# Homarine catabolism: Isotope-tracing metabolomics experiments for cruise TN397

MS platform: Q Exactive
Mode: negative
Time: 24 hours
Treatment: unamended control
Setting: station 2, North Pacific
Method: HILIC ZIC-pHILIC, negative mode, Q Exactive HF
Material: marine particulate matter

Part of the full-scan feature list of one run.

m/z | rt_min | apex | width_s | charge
85.0395 | 15.29 | 6.0e4 | 18 | -
119.0353 | 15.29 | 5.7e4 | 15 | -
211.0734 | 15.29 | 5.4e4 | 5 | -
83.9930 | 15.29 | 5.3e4 | 29 | -
93.0195 | 15.29 | 4.2e4 | 17 | -
144.0195 | 15.29 | 3.8e4 | 8 | -
61.0271 | 15.32 | 9.5e4 | 14 | -
162.0778 | 15.32 | 8.3e4 | 24 | -
203.0570 | 15.32 | 4.7e4 | 14 | -
176.9319 | 15.32 | 4.6e4 | 34 | -
194.9302 | 15.33 | 7.8e4 | 8 | -
95.9791 | 15.35 | 1.6e5 | 30 | -
61.0062 | 15.35 | 3.8e4 | 8 | -
61.0174 | 15.38 | 4.7e5 | 6 | -
115.0057 | 15.38 | 6.4e4 | 27 | -
66.0085 | 15.43 | 3.6e5 | 11 | -
95.9790 | 15.48 | 1.5e5 | 64 | -
129.0183 | 15.49 | 3.9e4 | 16 | -
143.0704 | 15.49 | 3.8e4 | 11 | -
68.0242 | 15.51 | 4.4e4 | 7 | -
157.0114 | 15.51 | 4.3e4 | 6 | -
61.0430 | 15.51 | 4.3e4 | 9 | -
215.0094 | 15.52 | 4.8e4 | 19 | -
114.0550 | 15.52 | 4.7e4 | 18 | -
173.0086 | 15.52 | 3.9e4 | 11 | -
122.0349 | 15.54 | 2.9e5 | 10 | -
175.0618 | 15.54 | 1.7e5 | 5 | -
121.0397 | 15.54 | 1.6e5 | 6 | -
96.0556 | 15.54 | 1.4e5 | 5 | -
125.0346 | 15.54 | 1.3e5 | 5 | -
184.0623 | 15.54 | 5.2e4 | 14 | -
225.0890 | 15.54 | 4.6e4 | 8 | -
93.0447 | 15.54 | 4.2e4 | 19 | -
61.0270 | 15.56 | 7.4e4 | 25 | -
193.0726 | 15.56 | 4.9e4 | 10 | -
228.0888 | 15.56 | 4.6e4 | 8 | -
137.0459 | 15.56 | 4.5e4 | 10 | -
61.0010 | 15.64 | 3.5e5 | 11 | -
138.9367 | 15.64 | 3.9e4 | 17 | -
94.9919 | 15.64 | 3.8e4 | 11 | -
122.0349 | 15.65 | 3.3e5 | 4 | -
200.0937 | 15.65 | 5.6e4 | 23 | -
125.0710 | 15.65 | 3.8e4 | 14 | -
175.0242 | 15.67 | 2.7e5 | 10 | -
61.0174 | 15.68 | 4.1e5 | 4 | -
214.0805 | 15.68 | 7.5e4 | 31 | -
252.9211 | 15.70 | 4.3e4 | 21 | -
149.9618 | 15.70 | 4.2e4 | 17 | -
117.0447 | 15.72 | 4.4e4 | 18 | -
166.0535 | 15.73 | 1.5e5 | 230 | -
61.0367 | 15.73 | 6.4e4 | 6 | -
85.0395 | 15.73 | 5.1e4 | 25 | -
94.0399 | 15.73 | 4.8e4 | 11 | -
68.0242 | 15.73 | 4.7e4 | 16 | -
144.9746 | 15.73 | 3.7e4 | 13 | -
61.0358 | 15.76 | 9.8e4 | 8 | -
165.0775 | 15.76 | 5.8e4 | 15 | -
135.0191 | 15.76 | 5.1e4 | 8 | -
115.0291 | 15.76 | 4.6e4 | 17 | -
203.0933 | 15.76 | 3.9e4 | 10 | -
159.0302 | 15.76 | 3.8e4 | 12 | -
122.0349 | 15.78 | 3.8e5 | 8 | -
66.0085 | 15.78 | 3.3e5 | 15 | -
110.0349 | 15.78 | 3.2e5 | 14 | -
121.0509 | 15.78 | 2.9e5 | 12 | -
107.0240 | 15.78 | 2.5e5 | 10 | -
171.0669 | 15.78 | 2.3e5 | 10 | -
138.0663 | 15.78 | 1.8e5 | 10 | -
125.0346 | 15.78 | 1.4e5 | 10 | -
84.0192 | 15.78 | 1.0e5 | 17 | -
134.0714 | 15.78 | 8.5e4 | 10 | -
210.0782 | 15.78 | 4.9e4 | 18 | -
151.0616 | 15.78 | 4.8e4 | 25 | -
137.0459 | 15.78 | 4.6e4 | 27 | -
191.0569 | 15.78 | 4.3e4 | 24 | -
145.0511 | 15.80 | 5.0e5 | 9 | -
136.0506 | 15.80 | 4.1e5 | 10 | -
131.0354 | 15.80 | 3.6e5 | 14 | -
163.0617 | 15.80 | 3.2e5 | 12 | -
118.0400 | 15.80 | 2.7e5 | 10 | -
133.0509 | 15.80 | 2.6e5 | 10 | -
157.0512 | 15.80 | 2.4e5 | 12 | -
150.0664 | 15.80 | 2.3e5 | 9 | -
159.0668 | 15.80 | 2.1e5 | 10 | -
147.0667 | 15.80 | 1.6e5 | 9 | -
149.0460 | 15.80 | 1.4e5 | 15 | -
186.0779 | 15.80 | 1.4e5 | 16 | -
202.0730 | 15.80 | 7.5e4 | 18 | -
242.8728 | 15.80 | 6.6e4 | 14 | -
183.0670 | 15.80 | 5.3e4 | 11 | -
61.1154 | 15.81 | 2.0e5 | 55 | -
144.0558 | 15.81 | 1.3e5 | 7 | -
237.8709 | 15.81 | 9.3e4 | 15 | -
133.0397 | 15.81 | 9.2e4 | 11 | -
216.0889 | 15.81 | 6.3e4 | 16 | -
174.0778 | 15.81 | 5.7e4 | 5 | -
164.0823 | 15.81 | 5.5e4 | 12 | -
201.0777 | 15.81 | 5.4e4 | 14 | -
228.0887 | 15.81 | 4.6e4 | 5 | -
61.0269 | 15.83 | 7.4e4 | 15 | -
239.8712 | 15.83 | 6.0e4 | 15 | -
159.8931 | 15.83 | 5.5e4 | 13 | -
102.9876 | 15.83 | 3.8e4 | 39 | -
108.0192 | 15.84 | 3.4e5 | 10 | -
65.9974 | 15.84 | 2.2e5 | 16 | -
152.0457 | 15.84 | 1.2e5 | 8 | -
172.9572 | 15.84 | 4.3e4 | 66 | -
208.9495 | 15.84 | 4.1e4 | 13 | -
237.1242 | 15.84 | 3.8e4 | 7 | -
240.8708 | 15.86 | 1.6e5 | 15 | -
234.8721 | 15.86 | 9.2e4 | 14 | -
162.8927 | 15.86 | 6.6e4 | 15 | -
160.8920 | 15.86 | 5.2e4 | 13 | -
386.0337 | 15.86 | 4.1e4 | 10 | -
238.8699 | 15.88 | 1.1e5 | 12 | -
236.8701 | 15.89 | 6.2e4 | 11 | -
211.9120 | 15.89 | 5.0e4 | 12 | -
145.0511 | 15.91 | 3.5e5 | 4 | -
61.0174 | 15.91 | 3.5e5 | 10 | -
131.0353 | 15.91 | 2.7e5 | 4 | -
163.0617 | 15.91 | 2.4e5 | 6 | -
171.0668 | 15.91 | 1.9e5 | 4 | -
175.0618 | 15.91 | 1.5e5 | 4 | -
149.0460 | 15.91 | 1.0e5 | 5 | -
164.0458 | 15.91 | 8.3e4 | 30 | -
214.0812 | 15.92 | 8.6e4 | 9 | -
117.9276 | 15.92 | 8.6e4 | 16 | -
122.0347 | 16.00 | 3.6e5 | 3 | -
104.0242 | 16.00 | 9.2e4 | 19 | -
157.0112 | 16.00 | 6.1e4 | 38 | -
178.0615 | 16.00 | 4.5e4 | 34 | -
82.0286 | 16.02 | 4.9e5 | 5 | -
148.0507 | 16.02 | 4.3e5 | 4 | -
131.0353 | 16.02 | 4.0e5 | 8 | -
105.0447 | 16.02 | 4.0e5 | 8 | -
95.0239 | 16.02 | 3.7e5 | 5 | -
121.0509 | 16.02 | 3.6e5 | 4 | -
130.0400 | 16.02 | 3.6e5 | 8 | -
134.0350 | 16.02 | 3.6e5 | 8 | -
90.0086 | 16.02 | 3.4e5 | 8 | -
123.0553 | 16.02 | 3.4e5 | 8 | -
163.0617 | 16.02 | 3.4e5 | 4 | -
118.0400 | 16.02 | 3.0e5 | 8 | -
133.0509 | 16.02 | 3.0e5 | 8 | -
107.0240 | 16.02 | 2.9e5 | 5 | -
93.0083 | 16.02 | 2.8e5 | 8 | -
171.0668 | 16.02 | 2.8e5 | 5 | -
159.0668 | 16.02 | 2.7e5 | 5 | -
108.0192 | 16.02 | 2.7e5 | 4 | -
157.0511 | 16.02 | 2.5e5 | 8 | -
150.0664 | 16.02 | 2.5e5 | 8 | -
65.9973 | 16.02 | 2.0e5 | 8 | -
149.0459 | 16.02 | 2.0e5 | 4 | -
111.0189 | 16.02 | 2.0e5 | 4 | -
175.0618 | 16.02 | 1.9e5 | 4 | -
147.0667 | 16.02 | 1.9e5 | 5 | -
121.0396 | 16.02 | 1.9e5 | 4 | -
138.0663 | 16.02 | 1.8e5 | 4 | -
186.0779 | 16.02 | 1.8e5 | 5 | -
162.0665 | 16.02 | 1.8e5 | 8 | -
76.9868 | 16.02 | 1.7e5 | 7 | -
177.0775 | 16.02 | 1.6e5 | 4 | -
69.0082 | 16.02 | 1.5e5 | 8 | -
125.0346 | 16.02 | 1.5e5 | 5 | -
144.0557 | 16.02 | 1.4e5 | 4 | -
160.0508 | 16.02 | 1.4e5 | 4 | -
116.0243 | 16.02 | 1.3e5 | 8 | -
96.0556 | 16.02 | 1.3e5 | 13 | -
119.0240 | 16.02 | 1.3e5 | 6 | -
189.0776 | 16.02 | 1.2e5 | 8 | -
133.0397 | 16.02 | 1.2e5 | 8 | -
84.0191 | 16.02 | 1.2e5 | 8 | -
94.0286 | 16.02 | 1.2e5 | 8 | -
146.0714 | 16.02 | 1.1e5 | 8 | -
202.0730 | 16.02 | 1.1e5 | 3 | -
137.0346 | 16.02 | 1.1e5 | 9 | -
152.0457 | 16.02 | 1.1e5 | 15 | -
172.0621 | 16.02 | 1.0e5 | 15 | -
134.0713 | 16.02 | 1.0e5 | 10 | -
198.0781 | 16.02 | 1.0e5 | 16 | -
173.0461 | 16.02 | 9.7e4 | 24 | -
127.0503 | 16.02 | 9.7e4 | 5 | -
187.0619 | 16.02 | 9.2e4 | 12 | -
164.0457 | 16.02 | 8.8e4 | 7 | -
61.0270 | 16.02 | 8.7e4 | 28 | -
138.0299 | 16.02 | 8.0e4 | 5 | -
173.0825 | 16.02 | 7.9e4 | 20 | -
139.0503 | 16.02 | 7.9e4 | 8 | -
135.0666 | 16.02 | 7.8e4 | 6 | -
184.0622 | 16.02 | 7.4e4 | 20 | -
123.0189 | 16.02 | 7.3e4 | 22 | -
120.0192 | 16.02 | 7.1e4 | 8 | -
162.0777 | 16.02 | 7.0e4 | 5 | -
174.0665 | 16.02 | 6.7e4 | 20 | -
112.0393 | 16.02 | 6.5e4 | 8 | -
151.0505 | 16.02 | 6.3e4 | 24 | -
210.0780 | 16.02 | 6.2e4 | 6 | -
185.0826 | 16.02 | 6.1e4 | 4 | -
119.0353 | 16.02 | 5.5e4 | 11 | -
158.0715 | 16.02 | 5.4e4 | 5 | -
135.0190 | 16.02 | 5.2e4 | 10 | -
228.0888 | 16.02 | 5.1e4 | 6 | -
164.0822 | 16.02 | 5.1e4 | 8 | -
200.0937 | 16.02 | 5.0e4 | 18 | -
115.0138 | 16.02 | 4.8e4 | 19 | -
215.0094 | 16.02 | 4.5e4 | 17 | -
124.0393 | 16.02 | 4.5e4 | 15 | -
188.0572 | 16.02 | 4.4e4 | 8 | -
225.0890 | 16.02 | 4.1e4 | 11 | -
94.9919 | 16.04 | 4.8e4 | 11 | -
142.0401 | 16.04 | 4.5e4 | 18 | -
222.9295 | 16.04 | 3.9e4 | 14 | -
214.0796 | 16.05 | 7.7e4 | 9 | -
193.0726 | 16.05 | 4.7e4 | 12 | -
91.0293 | 16.07 | 4.4e5 | 6 | -
95.0602 | 16.08 | 5.1e4 | 17 | -
179.0568 | 16.08 | 4.8e4 | 16 | -
115.0291 | 16.10 | 5.6e4 | 19 | -
61.0016 | 16.11 | 3.0e5 | 6 | -
121.0285 | 16.11 | 1.5e5 | 14 | -
61.0055 | 16.13 | 3.8e4 | 10 | -
143.0704 | 16.13 | 3.8e4 | 25 | -
61.0358 | 16.14 | 9.7e4 | 6 | -
89.0133 | 16.16 | 1.4e5 | 12 | -
135.0554 | 16.16 | 8.7e4 | 5 | -
61.0091 | 16.16 | 4.5e4 | 19 | -
156.0558 | 16.16 | 4.1e4 | 19 | -
122.0349 | 16.17 | 3.6e5 | 4 | -
130.0400 | 16.17 | 2.6e5 | 4 | -
147.0667 | 16.17 | 1.8e5 | 10 | -
162.0665 | 16.17 | 1.7e5 | 11 | -
186.0778 | 16.17 | 1.5e5 | 10 | -
84.0192 | 16.17 | 1.1e5 | 5 | -
140.0455 | 16.17 | 1.0e5 | 6 | -
76.0028 | 16.17 | 1.0e5 | 19 | -
146.0351 | 16.17 | 9.5e4 | 9 | -
108.0556 | 16.17 | 9.5e4 | 11 | -
108.0385 | 16.17 | 7.7e4 | 16 | -
119.0604 | 16.17 | 7.4e4 | 23 | -
135.0302 | 16.17 | 6.7e4 | 23 | -
107.0369 | 16.17 | 6.4e4 | 5 | -
150.0300 | 16.17 | 6.2e4 | 4 | -
116.0342 | 16.17 | 4.4e4 | 13 | -
158.0463 | 16.17 | 4.4e4 | 13 | -
94.0399 | 16.17 | 4.3e4 | 5 | -
203.0933 | 16.17 | 4.1e4 | 8 | -
110.0348 | 16.19 | 3.2e5 | 6 | -
66.0085 | 16.19 | 2.9e5 | 6 | -
108.0192 | 16.19 | 2.2e5 | 5 | -
65.9973 | 16.19 | 2.1e5 | 5 | -
76.9868 | 16.19 | 1.9e5 | 4 | -
214.0801 | 16.19 | 7.3e4 | 24 | -
161.0824 | 16.19 | 5.8e4 | 24 | -
126.0298 | 16.19 | 4.2e4 | 40 | -
154.0613 | 16.19 | 3.9e4 | 10 | -
61.0266 | 16.22 | 7.0e4 | 20 | -
94.9919 | 16.22 | 3.8e4 | 7 | -
191.0932 | 16.24 | 5.2e4 | 20 | -
205.0725 | 16.24 | 4.7e4 | 17 | -
215.0094 | 16.25 | 3.9e4 | 5 | -
131.0354 | 16.28 | 2.3e5 | 5 | -
88.0393 | 16.30 | 3.8e4 | 6 | -
61.0011 | 16.32 | 3.4e5 | 7 | -
100.9845 | 16.33 | 1.1e5 | 25 | -
61.0039 | 16.33 | 7.3e4 | 27 | -
222.9295 | 16.33 | 4.3e4 | 16 | -
140.9646 | 16.35 | 1.0e5 | 135 | -
61.0029 | 16.36 | 7.4e4 | 12 | -
122.0349 | 16.41 | 2.4e5 | 8 | -
171.0668 | 16.41 | 1.9e5 | 4 | -
76.0028 | 16.41 | 7.4e4 | 9 | -
107.0370 | 16.41 | 5.1e4 | 19 | -
108.0443 | 16.41 | 5.1e4 | 9 | -
61.0175 | 16.42 | 3.9e5 | 7 | -
61.0267 | 16.49 | 7.5e4 | 32 | -
82.9598 | 16.53 | 6.1e4 | 94 | -
214.0802 | 16.55 | 8.0e4 | 20 | -
102.9875 | 16.55 | 3.9e4 | 19 | -
61.0174 | 16.56 | 4.4e5 | 6 | -
215.0094 | 16.56 | 4.6e4 | 22 | -
188.9538 | 16.58 | 4.0e4 | 20 | -
264.4123 | 16.59 | 3.8e4 | 9 | -
119.0604 | 16.63 | 6.6e4 | 16 | -
150.0300 | 16.63 | 5.5e4 | 13 | -
112.0141 | 16.63 | 4.8e4 | 40 | -
131.0353 | 16.67 | 3.7e5 | 6 | -
121.0509 | 16.67 | 3.4e5 | 9 | -
90.0086 | 16.67 | 3.4e5 | 7 | -
130.0400 | 16.67 | 3.4e5 | 8 | -
118.0400 | 16.67 | 3.2e5 | 10 | -
177.0775 | 16.67 | 1.5e5 | 9 | -
160.0508 | 16.67 | 1.3e5 | 10 | -
146.0714 | 16.67 | 1.1e5 | 10 | -
202.0731 | 16.67 | 9.9e4 | 9 | -
135.0302 | 16.67 | 8.3e4 | 13 | -
151.0616 | 16.67 | 5.7e4 | 10 | -
162.0777 | 16.67 | 5.0e4 | 9 | -
158.0716 | 16.67 | 4.8e4 | 9 | -
200.0938 | 16.67 | 4.7e4 | 8 | -
159.0303 | 16.67 | 4.2e4 | 10 | -
194.9301 | 16.67 | 3.8e4 | 19 | -
122.0349 | 16.69 | 4.8e5 | 5 | -
148.0507 | 16.69 | 4.6e5 | 9 | -
82.0286 | 16.69 | 4.6e5 | 8 | -
105.0447 | 16.69 | 4.6e5 | 12 | -
120.0557 | 16.69 | 4.5e5 | 9 | -
66.0085 | 16.69 | 4.2e5 | 6 | -
76.9868 | 16.69 | 4.0e5 | 5 | -
134.0350 | 16.69 | 4.0e5 | 8 | -
163.0617 | 16.69 | 3.8e5 | 5 | -
95.0239 | 16.69 | 3.7e5 | 6 | -
110.0349 | 16.69 | 3.3e5 | 6 | -
133.0509 | 16.69 | 3.0e5 | 9 | -
107.0239 | 16.69 | 2.7e5 | 8 | -
97.0396 | 16.69 | 2.7e5 | 15 | -
150.0664 | 16.69 | 2.7e5 | 12 | -
93.0082 | 16.69 | 2.7e5 | 6 | -
157.0512 | 16.69 | 2.6e5 | 9 | -
171.0669 | 16.69 | 2.5e5 | 9 | -
65.9974 | 16.69 | 2.4e5 | 6 | -
121.0397 | 16.69 | 2.3e5 | 10 | -
108.0192 | 16.69 | 2.3e5 | 8 | -
175.0618 | 16.69 | 2.2e5 | 6 | -
69.0082 | 16.69 | 1.9e5 | 8 | -
147.0667 | 16.69 | 1.8e5 | 12 | -
149.0460 | 16.69 | 1.6e5 | 7 | -
189.0776 | 16.69 | 1.6e5 | 7 | -
186.0779 | 16.69 | 1.6e5 | 11 | -
138.0663 | 16.69 | 1.6e5 | 9 | -
67.0289 | 16.69 | 1.6e5 | 8 | -
162.0665 | 16.69 | 1.6e5 | 9 | -
116.0243 | 16.69 | 1.5e5 | 9 | -
125.0346 | 16.69 | 1.4e5 | 6 | -
84.0191 | 16.69 | 1.3e5 | 6 | -
161.0460 | 16.69 | 1.3e5 | 7 | -
172.0621 | 16.69 | 1.3e5 | 9 | -
187.0620 | 16.69 | 1.2e5 | 7 | -
133.0397 | 16.69 | 1.1e5 | 8 | -
108.0556 | 16.69 | 1.1e5 | 8 | -
88.0028 | 16.69 | 1.1e5 | 121 | -
119.0240 | 16.69 | 1.1e5 | 9 | -
198.0779 | 16.69 | 1.1e5 | 9 | -
140.0456 | 16.69 | 1.0e5 | 6 | -
166.0615 | 16.69 | 9.8e4 | 8 | -
146.0350 | 16.69 | 9.0e4 | 9 | -
152.0457 | 16.69 | 9.0e4 | 9 | -
139.0504 | 16.69 | 8.5e4 | 11 | -
173.0461 | 16.69 | 8.1e4 | 9 | -
104.0242 | 16.69 | 7.9e4 | 11 | -
79.0289 | 16.69 | 7.8e4 | 8 | -
127.0502 | 16.69 | 7.7e4 | 10 | -
216.0888 | 16.69 | 7.4e4 | 8 | -
100.0029 | 16.69 | 7.1e4 | 11 | -
158.0463 | 16.69 | 6.9e4 | 12 | -
94.0035 | 16.69 | 6.9e4 | 11 | -
161.0824 | 16.69 | 6.7e4 | 10 | -
112.0393 | 16.69 | 6.5e4 | 5 | -
184.0623 | 16.69 | 5.9e4 | 12 | -
151.0505 | 16.69 | 5.6e4 | 7 | -
165.0774 | 16.69 | 5.3e4 | 17 | -
178.0615 | 16.69 | 5.0e4 | 23 | -
169.0512 | 16.69 | 4.9e4 | 8 | -
85.0396 | 16.69 | 4.4e4 | 4 | -
126.0298 | 16.69 | 4.3e4 | 7 | -
154.0613 | 16.69 | 3.9e4 | 8 | -
159.0668 | 16.71 | 3.0e5 | 7 | -
76.0028 | 16.71 | 1.7e5 | 6 | -
120.0192 | 16.71 | 1.1e5 | 8 | -
73.0157 | 16.71 | 9.7e4 | 8 | -
173.0825 | 16.71 | 8.9e4 | 11 | -
134.0714 | 16.71 | 8.8e4 | 11 | -
138.0299 | 16.71 | 8.6e4 | 10 | -
147.0303 | 16.71 | 8.3e4 | 8 | -
190.0729 | 16.71 | 8.3e4 | 11 | -
160.0620 | 16.71 | 8.1e4 | 17 | -
188.0572 | 16.71 | 7.2e4 | 11 | -
179.0567 | 16.71 | 6.8e4 | 15 | -
191.0567 | 16.71 | 6.7e4 | 11 | -
116.0343 | 16.71 | 6.6e4 | 17 | -
110.0236 | 16.71 | 6.5e4 | 10 | -
137.0459 | 16.71 | 6.4e4 | 11 | -
174.0666 | 16.71 | 6.3e4 | 17 | -
201.0776 | 16.71 | 6.3e4 | 10 | -
185.0826 | 16.71 | 6.0e4 | 12 | -
174.0778 | 16.71 | 5.8e4 | 8 | -
156.0559 | 16.71 | 5.8e4 | 12 | -
135.0667 | 16.71 | 5.7e4 | 13 | -
95.0602 | 16.71 | 5.6e4 | 10 | -
176.0458 | 16.71 | 5.2e4 | 8 | -
142.0401 | 16.71 | 4.6e4 | 17 | -
205.0726 | 16.71 | 4.6e4 | 9 | -
143.0353 | 16.71 | 4.3e4 | 11 | -
191.0931 | 16.71 | 4.3e4 | 8 | -
165.0404 | 16.71 | 3.9e4 | 27 | -
95.9790 | 16.72 | 1.3e5 | 184 | -
222.9296 | 16.77 | 4.2e4 | 49 | -
134.8936 | 16.80 | 2.1e5 | 4 | -
136.8906 | 16.80 | 7.8e4 | 6 | -
100.9845 | 16.88 | 1.1e5 | 111 | -
171.1383 | 16.88 | 4.5e4 | 86 | -
